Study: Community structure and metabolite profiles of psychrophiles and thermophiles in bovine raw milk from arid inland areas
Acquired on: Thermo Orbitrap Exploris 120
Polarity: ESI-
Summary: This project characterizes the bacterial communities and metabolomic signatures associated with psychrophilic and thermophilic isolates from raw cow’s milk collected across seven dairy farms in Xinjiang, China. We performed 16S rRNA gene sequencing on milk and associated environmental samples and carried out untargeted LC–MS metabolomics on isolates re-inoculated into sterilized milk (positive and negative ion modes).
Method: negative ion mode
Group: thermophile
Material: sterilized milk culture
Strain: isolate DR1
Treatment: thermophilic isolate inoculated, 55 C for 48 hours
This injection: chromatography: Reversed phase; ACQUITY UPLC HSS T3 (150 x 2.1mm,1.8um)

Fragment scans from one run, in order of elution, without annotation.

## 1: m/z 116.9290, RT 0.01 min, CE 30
ms2 = [(116.9290, 100), (99.9261, 2), (73.0299, 1)]

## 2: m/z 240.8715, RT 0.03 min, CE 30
ms2 = [(240.8714, 100), (222.8613, 9)]

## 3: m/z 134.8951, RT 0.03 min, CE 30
ms2 = [(134.8952, 100), (115.0233, 3), (99.9528, 3)]

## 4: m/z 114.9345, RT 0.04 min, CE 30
ms2 = [(114.9346, 100), (71.0141, 5), (51.4900, 3), (44.6528, 3), (61.2555, 3), (42.5243, 3)]

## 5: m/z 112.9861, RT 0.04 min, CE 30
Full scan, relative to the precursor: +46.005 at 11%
ms2 = [(44.9984, 100), (95.9525, 22), (96.9994, 8)]

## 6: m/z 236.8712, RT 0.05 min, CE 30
ms2 = [(236.8712, 100), (114.1754, 11), (125.2960, 10), (118.2318, 10), (74.1972, 9), (50.0409, 9), (58.3648, 9), (103.7481, 9), (62.6838, 8)]

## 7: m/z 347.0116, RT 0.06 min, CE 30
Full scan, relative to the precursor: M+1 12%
ms2 = [(173.0462, 100), (79.0120, 28), (108.1141, 26), (329.0153, 26), (138.9620, 25), (98.0490, 23)]

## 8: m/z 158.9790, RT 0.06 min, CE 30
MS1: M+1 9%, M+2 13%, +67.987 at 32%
ms2 = [(130.9846, 100), (114.9899, 31), (65.2972, 19), (58.2099, 17), (150.8187, 17), (73.6645, 16)]

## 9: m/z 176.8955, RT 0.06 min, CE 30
ms2 = [(176.8958, 100), (68.8068, 16)]

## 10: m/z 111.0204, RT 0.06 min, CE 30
ms2 = [(111.0207, 100), (41.9988, 30), (65.9947, 12)]

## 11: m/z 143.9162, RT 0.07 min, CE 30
ms2 = [(99.9262, 100), (143.9166, 29), (72.0052, 12)]

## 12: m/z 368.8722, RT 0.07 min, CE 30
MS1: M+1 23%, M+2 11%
ms2 = [(116.9292, 100), (178.6697, 14), (55.8071, 14), (73.1450, 14), (104.2480, 13), (218.7111, 13), (315.0012, 13), (105.8428, 13), (60.4104, 13)]

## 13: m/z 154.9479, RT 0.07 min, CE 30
ms2 = [(2143.3435, 100), (946.6110, 78), (217.1348, 73)]

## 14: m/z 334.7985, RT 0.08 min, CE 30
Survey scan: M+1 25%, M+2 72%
ms2 = [(334.8000, 100), (148.9429, 40), (202.2676, 30), (144.2195, 28), (125.3903, 28), (276.7316, 28), (59.5329, 25), (53.5151, 24)]

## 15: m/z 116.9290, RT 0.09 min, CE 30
ms2 = [(116.9290, 100), (99.9263, 2), (73.0298, 1)]

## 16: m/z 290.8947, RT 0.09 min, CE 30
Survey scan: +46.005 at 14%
ms2 = [(231.8614, 100), (69.9206, 94), (234.4160, 87), (58.1652, 86), (215.0997, 83), (57.2473, 81), (63.7200, 80)]

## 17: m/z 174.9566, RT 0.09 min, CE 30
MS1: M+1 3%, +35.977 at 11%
ms2 = [(146.9617, 100), (44.9984, 26), (130.0598, 12), (174.9563, 8), (118.9667, 8), (112.0489, 7), (156.9466, 6), (130.0232, 5), (107.8953, 5)]

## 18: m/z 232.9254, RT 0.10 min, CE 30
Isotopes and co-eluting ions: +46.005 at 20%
ms2 = [(232.9264, 100), (214.9171, 82), (52.5356, 40), (53.8570, 37), (87.7663, 34)]

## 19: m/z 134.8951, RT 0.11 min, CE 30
ms2 = [(134.8953, 100), (121.9777, 3), (61.9316, 3), (83.0382, 3)]

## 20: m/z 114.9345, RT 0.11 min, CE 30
ms2 = [(114.9345, 100), (71.0141, 3), (55.0675, 3)]

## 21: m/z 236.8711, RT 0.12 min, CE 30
ms2 = [(236.8711, 100), (178.3954, 13), (219.8622, 13), (73.5176, 12), (218.8621, 12), (76.7756, 12), (67.6281, 12)]

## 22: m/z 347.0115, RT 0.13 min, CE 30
ms2 = [(186.1928, 100), (81.0172, 99), (232.1636, 97), (217.8368, 91)]

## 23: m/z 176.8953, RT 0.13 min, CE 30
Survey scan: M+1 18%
ms2 = [(176.8958, 100), (68.1802, 18)]

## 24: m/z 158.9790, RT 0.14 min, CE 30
ms2 = [(130.9843, 100), (102.9891, 32), (114.9911, 31), (61.0529, 25), (109.8801, 22)]

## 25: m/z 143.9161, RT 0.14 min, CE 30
ms2 = [(99.9261, 100), (143.9163, 23)]

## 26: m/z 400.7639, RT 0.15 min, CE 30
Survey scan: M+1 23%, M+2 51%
ms2 = [(400.7658, 100), (382.7544, 71), (252.0564, 53), (82.0702, 46)]

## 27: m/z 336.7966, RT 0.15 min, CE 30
ms2 = [(336.7992, 100), (89.7638, 31), (174.6609, 29), (91.9264, 29), (73.8274, 22)]

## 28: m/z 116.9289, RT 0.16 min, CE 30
ms2 = [(116.9290, 100), (99.9262, 2), (73.0299, 1)]

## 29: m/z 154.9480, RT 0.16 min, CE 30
ms2 = [(154.9483, 100), (111.0206, 40), (114.0873, 23), (86.8712, 19), (152.8572, 19)]

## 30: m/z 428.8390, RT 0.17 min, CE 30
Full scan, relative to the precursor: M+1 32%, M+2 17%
ms2 = [(116.9293, 100), (229.2100, 20), (91.9899, 20), (133.9146, 20), (155.9947, 20)]

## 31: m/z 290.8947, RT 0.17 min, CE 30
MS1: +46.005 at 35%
ms2 = [(269.5572, 100), (88.4693, 78), (118.9473, 78), (100.3363, 76), (55.9133, 75), (70.2834, 75), (65.9764, 72), (142.2455, 68)]

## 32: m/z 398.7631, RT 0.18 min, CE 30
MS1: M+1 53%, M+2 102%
ms2 = [(398.7642, 100), (380.7555, 79), (308.2152, 53), (141.0203, 53), (128.8634, 50)]

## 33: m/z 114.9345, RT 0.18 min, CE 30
ms2 = [(114.9346, 100), (71.0143, 6), (88.0176, 2)]

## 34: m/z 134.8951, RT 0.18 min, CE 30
ms2 = [(134.8951, 100), (82.0978, 3), (42.9884, 3)]

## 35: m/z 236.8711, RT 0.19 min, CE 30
ms2 = [(236.8713, 100), (217.8308, 14), (119.3728, 11), (185.4952, 11), (66.3804, 11)]

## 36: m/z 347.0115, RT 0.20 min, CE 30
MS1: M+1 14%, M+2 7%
ms2 = [(173.0460, 100), (237.1820, 18), (129.0570, 17), (84.0158, 16), (321.1168, 16)]

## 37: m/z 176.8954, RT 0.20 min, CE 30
ms2 = [(176.8956, 100), (43.4084, 21), (89.7993, 18), (137.7214, 17), (147.5398, 17), (104.8912, 17), (68.5049, 16), (79.3141, 16)]

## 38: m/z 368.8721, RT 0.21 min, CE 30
ms2 = [(51.3128, 100), (59.5834, 93), (173.1898, 92), (148.9166, 84), (152.3045, 83), (80.0415, 80), (61.3022, 80), (89.1709, 76)]

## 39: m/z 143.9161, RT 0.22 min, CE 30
ms2 = [(99.9263, 100), (143.9164, 36), (131.1523, 11)]

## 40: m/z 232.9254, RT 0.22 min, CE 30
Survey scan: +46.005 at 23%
ms2 = [(232.9266, 100), (214.9145, 42), (56.6531, 28), (186.0550, 25), (57.3912, 25)]

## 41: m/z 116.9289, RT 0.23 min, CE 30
ms2 = [(116.9290, 100), (99.9261, 2), (73.0299, 1)]

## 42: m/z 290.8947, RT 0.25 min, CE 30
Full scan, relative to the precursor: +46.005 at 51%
ms2 = [(181.9949, 100), (56.1691, 91), (122.6133, 87), (188.9151, 85), (53.6936, 77), (83.4954, 77)]

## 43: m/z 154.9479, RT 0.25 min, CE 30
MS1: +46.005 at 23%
ms2 = [(154.9481, 100), (111.0205, 33), (111.2974, 18), (42.4287, 17), (76.6017, 16), (75.8899, 15)]

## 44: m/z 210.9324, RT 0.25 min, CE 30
ms2 = [(120.9253, 100), (63.4430, 85), (188.2750, 85), (50.5661, 84), (119.9050, 83), (69.9987, 83), (60.1049, 82), (63.4389, 81), (77.4400, 73)]

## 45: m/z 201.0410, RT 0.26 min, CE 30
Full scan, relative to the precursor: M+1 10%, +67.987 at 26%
ms2 = [(201.0392, 100), (111.0094, 88), (72.0681, 21), (59.0145, 20)]

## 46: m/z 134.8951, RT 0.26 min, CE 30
ms2 = [(134.8952, 100), (84.1120, 4), (106.0706, 3), (84.0030, 3)]

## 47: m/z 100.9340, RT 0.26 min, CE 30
ms2 = [(73.0298, 100), (100.9339, 62), (59.0143, 32), (57.0346, 19), (87.0155, 11)]

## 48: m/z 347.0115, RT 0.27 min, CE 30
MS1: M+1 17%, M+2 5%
ms2 = [(173.0458, 100), (78.9597, 20), (251.6163, 19), (73.2813, 18), (120.2082, 18), (63.9729, 17)]

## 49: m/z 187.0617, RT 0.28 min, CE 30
ms2 = [(125.0981, 100), (143.0723, 95), (187.0638, 64), (43.0638, 53), (85.0301, 50)]

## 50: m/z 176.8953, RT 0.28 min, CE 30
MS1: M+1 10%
ms2 = [(176.8956, 100), (78.0809, 18), (84.6549, 17), (61.7669, 16), (82.2167, 16), (49.9514, 15), (131.5045, 14)]

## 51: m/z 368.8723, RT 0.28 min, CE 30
ms2 = [(116.9297, 100), (180.7099, 71), (331.2860, 70), (79.1188, 68), (113.8201, 66), (62.4570, 64)]

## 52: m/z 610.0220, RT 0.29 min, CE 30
ms2 = [(74.7764, 100), (188.6946, 99), (164.8761, 99), (144.9588, 93), (211.3804, 86)]

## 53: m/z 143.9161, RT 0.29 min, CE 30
ms2 = [(99.9260, 100), (143.9166, 41), (97.1938, 15), (53.0856, 15)]

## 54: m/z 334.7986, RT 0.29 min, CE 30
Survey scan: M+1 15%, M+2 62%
ms2 = [(334.7997, 100), (316.7887, 49), (184.2078, 27), (82.0178, 25)]

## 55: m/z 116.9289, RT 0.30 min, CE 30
ms2 = [(116.9290, 100), (99.9261, 2), (73.0299, 1)]

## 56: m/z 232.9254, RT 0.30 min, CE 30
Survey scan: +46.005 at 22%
ms2 = [(232.9251, 100), (214.9148, 61), (206.2056, 18), (72.3216, 17)]

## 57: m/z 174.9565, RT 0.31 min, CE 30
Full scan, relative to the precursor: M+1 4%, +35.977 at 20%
ms2 = [(146.9617, 100), (44.9984, 25), (112.0488, 11), (130.0594, 10), (156.9445, 9), (155.9474, 9), (174.9575, 7), (118.9669, 7), (50.9995, 5), (49.9547, 5)]

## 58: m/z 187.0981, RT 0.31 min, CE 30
ms2 = [(125.0982, 100), (125.0619, 75), (187.0955, 61), (85.0298, 60), (163.8338, 55), (167.8164, 47), (45.9310, 44)]

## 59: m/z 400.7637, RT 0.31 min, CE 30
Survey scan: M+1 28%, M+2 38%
ms2 = [(400.7664, 100), (382.7516, 55), (287.3188, 47), (189.0465, 42), (91.1283, 42), (236.7915, 40)]

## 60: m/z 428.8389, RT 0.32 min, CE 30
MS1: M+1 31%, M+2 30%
ms2 = [(116.9290, 100), (167.0642, 19), (317.5659, 18), (236.4151, 17), (66.3843, 17)]
